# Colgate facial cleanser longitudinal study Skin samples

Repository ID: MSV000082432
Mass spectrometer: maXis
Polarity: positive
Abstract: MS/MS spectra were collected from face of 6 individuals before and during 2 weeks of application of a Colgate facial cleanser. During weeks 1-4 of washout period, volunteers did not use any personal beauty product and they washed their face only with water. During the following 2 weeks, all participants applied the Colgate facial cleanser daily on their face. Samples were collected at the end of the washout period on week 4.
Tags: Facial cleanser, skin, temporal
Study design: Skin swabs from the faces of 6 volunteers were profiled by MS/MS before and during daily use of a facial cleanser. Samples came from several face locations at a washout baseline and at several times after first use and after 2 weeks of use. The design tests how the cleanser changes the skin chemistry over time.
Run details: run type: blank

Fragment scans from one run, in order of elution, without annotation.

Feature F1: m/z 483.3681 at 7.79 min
tall	481.359 483.370
medium	97.099
short	85.100 95.047 95.084 119.083 125.092 135.077 143.104 186.144 189.110 190.113 191.117 191.181 203.190 227.136 237.147 242.058 247.208 253.253 297.222 321.319 325.277 329.232 339.279 394.082 398.307 423.313 430.347 446.292 464.379 468.396 481.185 481.538 481.571

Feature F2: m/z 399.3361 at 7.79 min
tall	95.083 97.063 97.099 115.073 123.037 125.058 147.117 165.084 245.140
medium	109.090 117.062 149.135 267.251 267.284 296.296 299.167 319.260 373.341 381.330 382.348 397.309 397.382

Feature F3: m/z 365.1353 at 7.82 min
tall	365.131
medium	150.026 249.175
short	283.121 363.147

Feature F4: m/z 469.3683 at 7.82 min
tall	87.037 91.053 95.081 107.080 111.115 116.078 137.092 137.133 150.134 164.140 173.065 173.120 185.113 187.145 193.133 199.143 205.201 211.046 211.097 239.181 246.159 255.128 271.174 271.206 301.189 313.192 410.339 413.169 423.258 449.340 459.187 467.360 467.546 469.374
medium	303.199 339.252

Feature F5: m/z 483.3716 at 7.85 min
tall	483.369
medium	97.095 183.103 481.363
short	123.073 125.092 129.053 155.089 155.104 157.079 165.125 171.095 185.076 185.128 189.090 189.110 190.111 191.124 201.172 207.103 208.102 209.107 221.225 226.145 227.092 227.128 228.136 239.238 243.172 244.172 267.205 425.348 455.256 463.310 465.354 467.373

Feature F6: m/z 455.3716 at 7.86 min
tall	455.368
medium	97.099 113.056 129.093 137.129 143.102 163.146 167.065 169.120 175.138 181.081 188.111 193.125 199.139 218.151 222.232 237.084 239.229 257.258 313.277 331.287 335.285 379.336 431.376 435.021 437.320 437.366 452.332 453.314
short	201.119 317.926 408.220

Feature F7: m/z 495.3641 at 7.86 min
tall	495.371
medium	95.084 97.098 99.044 141.090 144.090 149.092 177.093 195.113 211.096 227.126 262.150 302.201 381.279 381.322 439.368 475.379 493.353
short	151.077 205.089 225.158 228.131 237.145 239.086 243.138 285.194 293.145 298.216 309.185 320.326 369.326 437.186 461.399 466.343 478.224 478.399

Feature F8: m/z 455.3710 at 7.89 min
tall	455.369
medium	95.082 109.097 111.082 125.061 145.101 167.183 173.132 174.132 175.112 185.128 189.163 191.180 207.220 240.238 259.198 264.205 303.271 338.262 395.028 395.362 396.090 413.220 419.233 436.348 437.368 439.335 453.331 453.373
short	306.285 368.669

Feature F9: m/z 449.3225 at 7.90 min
tall	449.324
medium	146.099 195.142 291.227 447.293 447.313
short	111.119 133.105 164.066 175.073 184.074 188.147 191.098 193.121 211.090 240.240 251.129 310.227 317.979 353.906 406.334 429.371 431.239 431.357

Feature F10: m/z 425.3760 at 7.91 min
tall	99.117 109.087 135.123 141.045 160.117 161.128 163.109 165.118 173.130 177.161 180.983 185.116 195.093 197.115 201.161 203.188 215.187 217.201 219.129 231.108 231.223 233.203 245.189 247.202 251.137 254.149 256.124 325.283 333.299 366.319 369.361 406.251 407.362 408.358 411.190 423.267

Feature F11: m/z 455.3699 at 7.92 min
tall	85.109 86.067 91.054 101.056 105.067 109.067 119.083 159.115 160.087 167.108 187.233 191.180 197.113 199.144 216.144 231.119 233.220 234.156 236.151 267.212 271.208 273.238 277.131 294.142 300.264 313.275 337.101 365.154 377.318 394.347 395.367 419.334 437.333 438.339 439.338 453.349

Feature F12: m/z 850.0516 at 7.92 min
tall	655.969 675.977 808.007 808.996 847.513 847.586 850.060
medium	125.137 163.102 167.106 173.995 174.110 225.126 229.146 271.173 281.093 325.277 346.177 356.212 359.293 413.386 437.320 451.939 453.944 461.998 480.349 509.372 536.361 543.968 549.300 561.966 665.419 743.344 807.509 809.033 835.628

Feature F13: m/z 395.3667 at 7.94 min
tall	95.047 97.063 157.096 203.166 255.209 313.289 393.294 395.362
medium	109.093 115.069 133.109 159.070 177.172 187.146 193.193 197.127 203.183 207.208 209.133 213.148 225.142 242.195 261.147 269.217 299.282 309.253 338.117 353.272 379.294 393.334 393.371
short	119.082

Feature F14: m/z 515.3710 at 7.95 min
tall	161.130 191.180 192.178 245.142 257.142 438.367 497.387 513.353 515.366
medium	97.064 101.061 131.088 147.107 172.089 183.110 193.152 203.126 203.182 205.159 221.231 233.157 241.143 247.174 257.191 259.155 261.171 298.223 303.238 305.219 313.271 317.087 330.247 335.232 377.326 395.340 496.371

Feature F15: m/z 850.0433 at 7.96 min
tall	235.151 251.127 337.110 543.952 807.924 808.019 808.104 809.003 846.577 847.581 847.624 850.042
medium	97.102 109.097 143.083 207.109 225.945 227.930 233.161 267.195 277.198 311.160 319.191 363.917 393.256 550.384 558.276 561.415 587.492 594.314 660.315 676.003 731.554 803.588 829.591 847.512

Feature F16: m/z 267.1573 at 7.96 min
tall	267.159
medium	234.107 249.157 265.136

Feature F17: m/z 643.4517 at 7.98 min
tall	85.063 227.128 231.122 233.199 245.147 277.135 295.182 297.232 317.199 369.198 387.200 455.341 456.322 469.373 471.341 641.445
medium	119.042 125.097 171.019 171.100 175.097 189.110 191.159 213.111 249.149 281.172 331.279 367.327 373.222 397.181 433.349 434.290 453.353 481.331 529.335 640.471

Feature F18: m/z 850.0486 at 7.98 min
tall	807.987 808.016
medium	113.066 143.126 149.097 166.113 173.099 227.126 228.901 251.155 254.953 265.150 275.951 313.139 331.189 337.957 349.223 365.123 365.150 367.158 411.936 451.356 490.375 505.384 563.957 655.941 666.439 668.506 675.948 807.929 808.984 809.029 831.534 846.515 847.530 847.579

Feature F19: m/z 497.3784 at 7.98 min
tall	85.071 95.082 99.051 105.068 108.077 135.112 147.113 170.116 183.120 189.111 190.117 196.094 221.234 225.083 227.173 245.135 278.151 289.168 358.300 375.251 414.262 423.305 425.387 453.324 454.329 477.337 481.371 494.551 495.343 495.388 497.377
medium	117.068 119.087 147.082 179.024 303.186

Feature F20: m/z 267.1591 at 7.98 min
tall	159.119 161.090 220.151

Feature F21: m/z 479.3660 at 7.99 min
tall	109.061 167.075 169.050 177.106 223.137 309.092 321.319 387.323 477.248 477.323 477.394
medium	113.086 199.860 224.126 230.131 243.221 395.303 401.361 409.317 425.349 477.149

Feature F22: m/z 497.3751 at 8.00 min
tall	89.060 131.083 133.104 135.093 139.116 159.125 171.115 180.132 181.110 183.146 187.170 189.096 192.114 195.108 203.183 205.090 215.196 237.127 241.093 271.118 283.279 284.837 303.304 323.095 359.173 366.113 371.235 399.277 448.323 453.355 454.353 494.395 495.305 495.361 495.412
medium	145.108

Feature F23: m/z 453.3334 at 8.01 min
tall	177.176 435.376 451.321 451.370 453.329
medium	100.041 105.078 107.078 137.104 181.077 183.097 193.155 196.129 197.141 221.089 241.204 256.220 262.186 277.282 348.233 353.267 355.316 391.326 391.354 401.209 407.345 409.356 412.256 413.245 437.340
short	216.162 243.223 435.346

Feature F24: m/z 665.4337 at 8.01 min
tall	99.045 105.075 116.093 159.132 167.111 169.113 179.116 187.106 189.120 194.135 196.152 208.134 209.081 209.161 223.122 267.175 274.137 307.175 313.246 318.243 322.248 331.273 333.181 341.377 348.242 351.249 380.157 382.251 407.936 419.363 456.371 582.406 651.443 663.417 663.492 665.434

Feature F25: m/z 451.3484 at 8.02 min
tall	131.088 176.152 177.167 187.149 195.110 196.135 201.163 202.169 203.182 223.140 240.166 247.168 249.107 299.169 392.346 449.322 451.350
medium	85.106 101.057 121.103 159.119 165.095 189.167 191.178 193.085 215.187 216.190 219.208 225.162 245.223 257.164 391.326 409.345 430.319 435.376 436.030

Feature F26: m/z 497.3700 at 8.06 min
tall	177.127 190.128 191.099 198.088 207.102 207.147 209.124 211.123 217.133 240.148 267.152 298.135 303.111 312.298 321.077 321.266 381.249 381.291 395.234 399.276 421.230 450.285 453.356 477.365 478.291 478.320 479.339 480.362 494.322 495.267 495.327 495.391
medium	435.382 439.285

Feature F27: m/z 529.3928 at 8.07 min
tall	134.110 149.138 159.116 189.119 189.165 203.180 221.196 249.192 262.201 392.344 411.344 451.360 469.372 527.414 529.391
medium	121.100 125.052 127.072 129.053 161.062 174.139 199.150 207.100 213.166 214.154 267.268 325.285 343.270 369.180 373.278 410.335 433.328 442.311 448.342 468.356 469.342

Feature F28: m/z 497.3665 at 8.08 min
tall	81.069 95.046 109.057 147.113 161.129 173.092 182.092 183.097 189.113 210.162 213.120 237.215 239.233 277.293 279.119 305.194 307.122 319.170 329.304 337.311 340.239 345.281 353.253 381.284 419.292 423.325 459.316 483.366 494.536 495.329 495.360 495.562
medium	480.355

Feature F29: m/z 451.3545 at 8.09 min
tall	145.098 151.034 151.145 175.108 187.124 187.143 189.146 201.094 203.110 203.179 213.114 215.116 215.148 227.175 243.206 253.111 263.125 265.249 301.287 391.339 435.345 449.218 449.304 449.346
medium	155.137 160.110 167.107 178.160 261.166 370.208 385.191

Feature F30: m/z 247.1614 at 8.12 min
tall	124.089 247.165
medium	148.083 205.123
short	124.938 206.140
